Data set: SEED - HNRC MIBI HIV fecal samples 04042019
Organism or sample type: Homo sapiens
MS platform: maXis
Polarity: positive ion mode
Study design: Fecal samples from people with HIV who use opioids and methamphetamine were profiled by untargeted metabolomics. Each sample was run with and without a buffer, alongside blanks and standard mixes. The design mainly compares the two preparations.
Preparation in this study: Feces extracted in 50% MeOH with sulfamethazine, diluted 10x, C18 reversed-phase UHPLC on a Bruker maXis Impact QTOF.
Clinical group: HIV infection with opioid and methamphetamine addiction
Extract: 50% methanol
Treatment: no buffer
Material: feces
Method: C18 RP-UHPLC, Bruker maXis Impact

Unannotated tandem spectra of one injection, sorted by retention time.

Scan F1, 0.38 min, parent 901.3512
productMz: [152.057,226.094,227.096,451.180]
RelativeIntensity: [231,1000,101,41]

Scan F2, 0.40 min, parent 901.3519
productMz: [152.057,226.094,227.096]
RelativeIntensity: [254,1000,101]

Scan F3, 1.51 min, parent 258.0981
productMz: [109.029,118.050,138.032,151.078,167.074,168.078,170.061,179.071,182.097,183.101]
RelativeIntensity: [72,48,172,80,1000,211,59,44,515,63]

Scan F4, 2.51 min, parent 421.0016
productMz: [130.089,182.996,203.008,221.019,223.016,238.985,240.982,242.982,419.003,421.001]
RelativeIntensity: [83,152,100,1000,209,899,503,85,656,687]

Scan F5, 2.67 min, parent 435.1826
productMz: [84.083,110.072,120.082,136.077,179.083,287.105,361.150,432.201,433.190,435.184]
RelativeIntensity: [77,109,70,91,67,66,70,66,122,1000]

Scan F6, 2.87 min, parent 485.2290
productMz: [180.102,181.109,182.118,294.150,295.156,316.180,350.201,363.207,423.228,424.231]
RelativeIntensity: [431,221,166,153,313,163,156,182,1000,303]

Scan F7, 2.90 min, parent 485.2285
productMz: [180.103,181.109,182.117,294.151,295.156,296.164,350.199,363.208,423.228,424.231]
RelativeIntensity: [449,219,218,151,290,140,192,216,1000,306]

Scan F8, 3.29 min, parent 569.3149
productMz: [293.144,569.316]
RelativeIntensity: [9,1000]

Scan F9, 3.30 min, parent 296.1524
productMz: [100.992,145.017,163.029,189.045,207.055,233.070,234.074,251.081,277.098,278.100]
RelativeIntensity: [411,894,412,790,315,1000,415,298,439,393]

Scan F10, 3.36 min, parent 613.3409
productMz: [133.086,613.342]
RelativeIntensity: [5,1000]

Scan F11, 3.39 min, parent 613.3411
productMz: [613.342,613.671,613.759]
RelativeIntensity: [1000,21,14]

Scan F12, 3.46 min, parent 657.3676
productMz: [133.086,657.368]
RelativeIntensity: [7,1000]

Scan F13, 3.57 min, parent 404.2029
productMz: [89.060,99.044,180.103,233.072,303.142,349.182,391.194,393.208,401.696,404.202]
RelativeIntensity: [151,100,164,144,92,132,125,135,95,1000]

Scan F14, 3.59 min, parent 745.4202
productMz: [133.087,745.420]
RelativeIntensity: [7,1000]

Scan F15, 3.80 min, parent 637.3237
productMz: [343.167,344.174,345.177,469.258,470.262,512.240,513.244,637.324]
RelativeIntensity: [358,1000,213,195,67,133,46,424]

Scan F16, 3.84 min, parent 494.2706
productMz: [89.060,133.086,144.078,166.091,177.113,221.139,491.262,491.763,492.262,494.270]
RelativeIntensity: [39,47,23,12,33,10,34,24,11,1000]

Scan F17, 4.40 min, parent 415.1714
productMz: [315.149,316.156,347.139,360.129,361.132,362.126,367.167,368.173,369.176,415.171]
RelativeIntensity: [139,76,251,1000,286,70,954,580,123,805]

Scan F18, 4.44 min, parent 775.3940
productMz: [268.134,286.145,296.129,303.171,411.229,412.233,421.212,470.264,595.349,596.352]
RelativeIntensity: [181,676,244,823,1000,318,226,299,371,168]

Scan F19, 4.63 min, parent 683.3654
productMz: [168.103,180.103,194.119,204.104,220.098,266.103,267.107,303.171,319.203,391.187]
RelativeIntensity: [83,112,402,138,125,1000,184,212,224,189]

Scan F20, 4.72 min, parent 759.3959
productMz: [270.149,271.153,280.134,303.171,304.174,395.234,396.237,470.266,595.350,596.351]
RelativeIntensity: [799,185,798,941,214,1000,258,353,544,192]

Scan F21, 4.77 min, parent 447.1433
productMz: [145.102,166.088,168.103,315.150,347.140,367.167,368.175,369.180,400.161,445.306]
RelativeIntensity: [77,84,84,182,314,619,1000,266,78,94]

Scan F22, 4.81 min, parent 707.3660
productMz: [290.104,397.178,439.190,457.199,470.267,564.272,582.282,583.287,595.349,707.367]
RelativeIntensity: [107,53,130,169,59,100,362,150,91,1000]

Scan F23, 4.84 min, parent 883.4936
productMz: [303.171,466.234,467.236,591.320,593.332,758.412,759.417,760.424,881.481,883.496]
RelativeIntensity: [37,210,62,82,38,186,114,38,185,1000]

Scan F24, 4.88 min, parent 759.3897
productMz: [180.102,270.146,280.131,303.170,377.221,395.230,396.233,468.209,470.261,595.346]
RelativeIntensity: [188,601,451,378,148,1000,353,243,156,256]

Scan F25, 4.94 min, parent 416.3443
productMz: [147.115,159.114,161.129,255.206,256.209,273.216,274.220,398.334,399.337,416.344]
RelativeIntensity: [52,30,179,135,27,172,37,186,56,1000]

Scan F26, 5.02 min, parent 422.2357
productMz: [108.078,130.063,131.066,150.088,168.098,180.099,213.158,227.174,293.182,385.303]
RelativeIntensity: [68,1000,100,43,477,249,43,46,59,77]

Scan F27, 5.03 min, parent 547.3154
productMz: [255.145,256.148,422.235,423.238,424.241,547.315]
RelativeIntensity: [363,67,1000,319,42,208]

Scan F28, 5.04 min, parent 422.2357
productMz: [114.091,130.062,131.066,147.112,168.099,180.097,215.177,229.190,257.186,405.304]
RelativeIntensity: [88,1000,228,88,523,182,80,103,158,148]

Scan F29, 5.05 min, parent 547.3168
productMz: [255.145,256.147,422.235,423.238,424.239,547.315]
RelativeIntensity: [410,69,1000,332,49,199]

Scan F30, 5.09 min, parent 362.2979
productMz: [91.053,92.057,270.238,271.241,362.298]
RelativeIntensity: [542,63,824,158,1000]

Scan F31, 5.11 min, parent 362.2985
productMz: [91.053,92.056,95.084,119.083,240.229,270.238,271.240,287.120,330.279,362.297]
RelativeIntensity: [742,60,64,48,50,798,197,118,47,1000]

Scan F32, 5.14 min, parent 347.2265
productMz: [149.068,158.058,159.065,175.083,192.062,218.077,221.088,287.208,330.199,347.226]
RelativeIntensity: [294,112,125,448,185,339,301,220,122,1000]

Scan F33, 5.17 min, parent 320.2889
productMz: [80.049,83.082,123.042,135.078,149.058,175.075,177.096,196.169,318.199,320.288]
RelativeIntensity: [218,20,160,21,24,22,23,26,68,1000]

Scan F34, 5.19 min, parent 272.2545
productMz: [86.059,100.074,118.084,254.243,255.244,272.254]
RelativeIntensity: [186,141,41,1000,188,240]

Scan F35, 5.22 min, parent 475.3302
productMz: [161.132,165.087,166.083,180.097,201.090,361.162,413.223,473.241,473.315,475.330]
RelativeIntensity: [13,23,18,14,12,17,17,24,272,1000]

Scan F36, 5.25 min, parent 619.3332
productMz: [148.071,180.099,202.080,203.084,315.162,316.165,327.161,477.980,539.994,619.334]
RelativeIntensity: [112,63,531,67,1000,194,289,59,145,237]

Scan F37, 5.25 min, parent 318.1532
productMz: [121.086,133.099,138.086,180.099,181.103,188.036,206.045,218.187,224.054,242.066]
RelativeIntensity: [57,57,81,1000,169,57,676,70,287,98]

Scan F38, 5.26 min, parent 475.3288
productMz: [180.096,397.267,431.241,432.246,449.245,452.212,454.287,472.294,473.309,475.330]
RelativeIntensity: [69,63,63,55,126,56,73,453,532,1000]

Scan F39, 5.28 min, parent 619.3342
productMz: [148.071,180.099,202.081,203.084,315.163,316.165,327.162,477.980,539.996,619.334]
RelativeIntensity: [105,65,536,79,1000,197,266,86,224,194]

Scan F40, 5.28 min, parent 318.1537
productMz: [121.084,123.041,135.115,137.057,138.088,180.099,206.046,207.047,224.055,242.066]
RelativeIntensity: [66,130,89,126,87,1000,507,73,257,70]

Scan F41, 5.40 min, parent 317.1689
productMz: [133.062,134.071,135.077,149.057,151.073,161.056,162.064,179.067,219.098,317.169]
RelativeIntensity: [424,171,87,97,136,118,195,1000,125,368]

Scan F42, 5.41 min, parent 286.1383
productMz: [115.052,135.042,143.047,151.096,159.041,171.041,173.057,201.051,202.054,286.138]
RelativeIntensity: [212,331,260,52,63,226,97,1000,96,124]

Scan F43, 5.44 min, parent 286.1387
productMz: [115.052,135.042,143.047,159.042,171.041,173.056,201.051,202.055,286.138]
RelativeIntensity: [198,320,259,68,217,103,1000,117,142]

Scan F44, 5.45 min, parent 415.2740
productMz: [109.099,121.099,135.114,147.114,149.129,201.160,261.181,357.272,358.273,415.273]
RelativeIntensity: [120,163,123,201,148,149,129,729,229,1000]

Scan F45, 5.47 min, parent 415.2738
productMz: [121.098,133.100,147.114,149.130,161.130,175.146,201.159,357.272,358.275,415.275]
RelativeIntensity: [202,175,203,221,187,184,175,968,221,1000]

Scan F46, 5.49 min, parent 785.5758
productMz: [339.262,357.272,358.275,375.282]
RelativeIntensity: [138,1000,286,74]

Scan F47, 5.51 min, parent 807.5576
productMz: [413.258,414.262,415.268]
RelativeIntensity: [1000,593,144]

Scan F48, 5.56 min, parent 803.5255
productMz: [411.242,412.245,413.258,414.261,415.265]
RelativeIntensity: [121,41,1000,267,40]

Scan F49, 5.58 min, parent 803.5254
productMz: [411.242,412.246,413.257,414.260]
RelativeIntensity: [1000,574,539,115]

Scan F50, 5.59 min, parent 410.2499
productMz: [145.099,147.116,159.114,187.145,197.131,201.158,213.160,337.244,355.254,395.286]
RelativeIntensity: [852,504,524,439,619,439,674,458,581,1000]

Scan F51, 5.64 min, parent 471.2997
productMz: [161.131,165.088,201.159,411.213,429.223,430.231,435.237,447.233,469.286,471.297]
RelativeIntensity: [59,301,45,146,173,49,115,109,322,1000]

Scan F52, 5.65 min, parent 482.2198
productMz: [149.094,299.134,300.137,301.151,343.120,408.182,409.191,467.196,468.201,482.218]
RelativeIntensity: [259,445,111,122,193,283,118,806,317,1000]

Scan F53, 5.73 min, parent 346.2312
productMz: [91.052,107.049,123.042,133.061,149.057,157.062,163.077,191.106,273.148,346.232]
RelativeIntensity: [89,111,1000,62,292,75,125,69,90,407]

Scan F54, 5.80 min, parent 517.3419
productMz: [413.227,431.239,432.242,449.247,450.251,467.261,487.361,515.324,515.361,517.340]
RelativeIntensity: [184,683,98,455,103,122,70,218,324,1000]

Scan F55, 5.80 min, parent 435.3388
productMz: [135.114,215.176,357.272,358.276,395.218,396.223,413.229,414.233,431.239,432.242]
RelativeIntensity: [97,92,792,280,383,112,584,158,1000,233]

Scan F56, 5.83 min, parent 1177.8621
productMz: [339.262,357.273,358.276,359.279,375.282,376.286,767.566,785.576,786.580]
RelativeIntensity: [101,1000,425,52,306,80,50,260,142]

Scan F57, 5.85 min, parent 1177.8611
productMz: [339.262,357.273,358.276,375.282,376.286,785.576,786.580]
RelativeIntensity: [64,1000,273,189,50,152,80]

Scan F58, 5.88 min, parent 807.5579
productMz: [357.272,413.258,414.262,415.274,416.278,433.285]
RelativeIntensity: [47,782,239,1000,264,77]

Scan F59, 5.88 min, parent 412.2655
productMz: [133.098,145.099,159.114,199.146,213.161,227.175,255.206,357.273,397.302,398.305]
RelativeIntensity: [144,224,195,147,257,165,204,246,1000,171]

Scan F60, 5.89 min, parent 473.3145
productMz: [397.306,398.304,413.230,429.221,431.241,447.232,449.257,471.298,473.315]
RelativeIntensity: [16,15,9,12,18,14,12,187,1000]

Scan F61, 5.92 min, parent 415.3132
productMz: [119.083,145.099,159.115,173.130,199.144,213.160,227.175,255.206,397.303,398.305]
RelativeIntensity: [130,233,243,127,137,207,174,144,1000,316]

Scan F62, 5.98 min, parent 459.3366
productMz: [149.093,161.131,165.088,175.106,177.120,180.101,187.150,456.301,457.316,459.336]
RelativeIntensity: [121,24,50,30,24,22,30,59,125,1000]

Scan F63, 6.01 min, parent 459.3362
productMz: [119.081,149.094,165.088,205.115,215.176,442.318,456.298,457.323,459.335]
RelativeIntensity: [46,334,194,108,55,75,83,328,1000]

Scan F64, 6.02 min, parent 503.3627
productMz: [95.084,147.113,337.260,483.322,485.350,486.353,500.340,501.343,503.361]
RelativeIntensity: [23,34,32,24,160,26,82,477,1000]

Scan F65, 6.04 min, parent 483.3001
productMz: [109.100,149.094,177.159,189.122,205.121,227.146,301.144,333.234,481.246,483.301]
RelativeIntensity: [56,1000,48,49,57,55,48,157,60,834]

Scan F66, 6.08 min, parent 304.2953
productMz: [91.053,92.057,212.234,213.238,304.296]
RelativeIntensity: [966,141,1000,108,663]

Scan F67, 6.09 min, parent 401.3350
productMz: [145.099,159.114,173.131,213.160,227.176,253.190,254.199,255.207,383.324,384.327]
RelativeIntensity: [210,204,167,182,209,168,142,190,1000,291]

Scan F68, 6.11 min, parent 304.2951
productMz: [91.053,92.057,212.234,213.239,304.296]
RelativeIntensity: [1000,96,986,91,684]

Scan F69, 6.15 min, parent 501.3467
productMz: [337.263,364.169,367.149,382.177,383.182,483.316,485.202,499.328,499.368,501.346]
RelativeIntensity: [64,73,76,703,63,40,224,190,99,1000]

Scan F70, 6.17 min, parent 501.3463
productMz: [147.114,337.262,382.176,383.187,485.202,485.346,486.355,498.316,499.330,501.346]
RelativeIntensity: [51,45,123,65,71,166,84,55,229,1000]

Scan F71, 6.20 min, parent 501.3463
productMz: [95.082,128.106,145.131,337.267,483.332,485.351,485.404,486.400,499.364,501.346]
RelativeIntensity: [32,45,198,46,79,71,94,39,295,1000]

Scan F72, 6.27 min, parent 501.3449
productMz: [133.098,337.265,338.268,415.315,459.330,498.315,498.366,499.336,499.361,501.346]
RelativeIntensity: [20,33,39,38,21,40,21,220,236,1000]

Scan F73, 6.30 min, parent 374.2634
productMz: [81.069,105.067,107.050,109.098,123.042,124.046,149.060,163.073,301.176,374.263]
RelativeIntensity: [41,41,57,62,1000,130,42,156,86,293]

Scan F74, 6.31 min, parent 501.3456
productMz: [192.045,337.264,338.270,347.242,498.314,498.801,499.333,499.365,501.345]
RelativeIntensity: [30,61,41,23,51,29,150,316,1000]

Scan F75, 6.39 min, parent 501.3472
productMz: [337.266,347.250,415.313,469.361,498.354,499.367,501.346]
RelativeIntensity: [117,45,67,82,45,1000,792]

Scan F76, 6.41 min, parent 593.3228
productMz: [180.099,181.102,301.150,302.153]
RelativeIntensity: [370,45,1000,217]

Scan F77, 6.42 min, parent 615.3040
productMz: [148.071,202.081,203.083,301.150,311.132,315.163,316.167,327.162,328.167,615.303]
RelativeIntensity: [169,657,92,68,119,1000,198,357,84,200]

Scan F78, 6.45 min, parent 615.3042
productMz: [148.071,202.081,203.085,311.133,313.146,315.163,316.166,327.163,328.165,615.303]
RelativeIntensity: [165,684,108,126,110,1000,197,330,78,208]

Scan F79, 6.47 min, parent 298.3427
productMz: [95.083,105.068,107.084,158.188,168.099,180.099,186.217,229.129,273.157,298.342]
RelativeIntensity: [82,82,70,73,100,91,127,75,125,1000]

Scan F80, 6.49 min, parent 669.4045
productMz: [327.095,337.147,339.098,345.107,357.108,506.181,631.264,632.265,649.276,669.406]
RelativeIntensity: [11,10,9,15,8,6,27,7,26,1000]

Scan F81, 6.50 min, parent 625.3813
productMz: [539.997,622.017,623.020,625.381]
RelativeIntensity: [115,1000,243,613]

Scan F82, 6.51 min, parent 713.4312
productMz: [713.294,713.430]
RelativeIntensity: [8,1000]

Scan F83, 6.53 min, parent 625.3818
productMz: [477.982,539.997,622.018,623.019,625.382]
RelativeIntensity: [54,109,1000,252,205]

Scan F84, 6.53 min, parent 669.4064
productMz: [327.097,339.093,345.107,357.105,452.179,631.269,632.272,649.279,650.286,669.405]
RelativeIntensity: [78,53,67,40,35,94,58,164,36,1000]

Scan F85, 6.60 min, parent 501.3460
productMz: [171.113,413.227,431.241,481.314,483.337,485.360,498.349,499.336,499.364,501.344]
RelativeIntensity: [34,50,42,106,69,40,46,324,469,1000]

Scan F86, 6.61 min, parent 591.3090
productMz: [180.099,181.102,299.134,300.138,301.151,302.153,303.166,304.170,467.231]
RelativeIntensity: [487,83,261,53,1000,203,100,56,41]

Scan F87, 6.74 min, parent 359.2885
productMz: [81.069,95.084,107.084,109.100,121.099,135.115,147.114,149.130,163.146,359.288]
RelativeIntensity: [254,604,465,524,627,1000,257,722,506,433]

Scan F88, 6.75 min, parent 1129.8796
productMz: [323.268,341.279,359.289,360.292]
RelativeIntensity: [46,137,1000,265]

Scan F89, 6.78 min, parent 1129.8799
productMz: [323.267,341.278,359.289,360.293]
RelativeIntensity: [50,140,1000,241]

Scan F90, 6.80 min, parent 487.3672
productMz: [149.093,271.152,397.243,415.250,433.251,484.336,485.281,485.354,485.778,487.366]
RelativeIntensity: [21,26,22,28,29,30,113,41,67,1000]

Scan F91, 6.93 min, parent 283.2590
productMz: [81.069,83.085,93.069,95.084,97.063,97.100,107.084,121.099,135.115,149.130]
RelativeIntensity: [579,593,957,906,574,836,1000,912,865,682]

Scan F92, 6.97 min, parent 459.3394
productMz: [149.095,165.089,166.091,321.202,339.214,345.231,357.223,457.284]
RelativeIntensity: [92,1000,153,55,59,55,49,340]

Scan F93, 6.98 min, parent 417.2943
productMz: [137.058,138.061,149.096,165.088,177.089,191.105,203.104,205.119,217.118,399.282]
RelativeIntensity: [1000,82,129,594,155,100,110,96,81,81]

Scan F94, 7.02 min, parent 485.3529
productMz: [321.274,482.351,483.329,485.351]
RelativeIntensity: [70,55,51,1000]

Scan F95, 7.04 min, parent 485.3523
productMz: [321.272,395.243,482.365,483.298,485.351]
RelativeIntensity: [168,60,50,59,1000]

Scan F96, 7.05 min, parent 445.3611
productMz: [120.080,137.096,149.094,165.088,166.090,205.120,443.326]
RelativeIntensity: [60,59,116,1000,151,41,50]

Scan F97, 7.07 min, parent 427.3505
productMz: [81.067,109.099,149.094,151.073,165.088,166.092,205.120,311.292]
RelativeIntensity: [62,48,124,55,1000,167,40,79]

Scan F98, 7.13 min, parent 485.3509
productMz: [321.270,322.274,323.275,343.217,482.288,483.334,483.372,485.352]
RelativeIntensity: [126,36,22,25,29,23,31,1000]

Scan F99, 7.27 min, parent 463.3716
productMz: [149.092,165.090,166.093,205.121,357.276,358.276]
RelativeIntensity: [44,1000,158,116,53,73]

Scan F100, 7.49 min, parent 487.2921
productMz: [263.043,319.104,320.111,375.164,376.174,432.229,485.106,485.354]
RelativeIntensity: [164,302,90,334,71,49,1000,465]
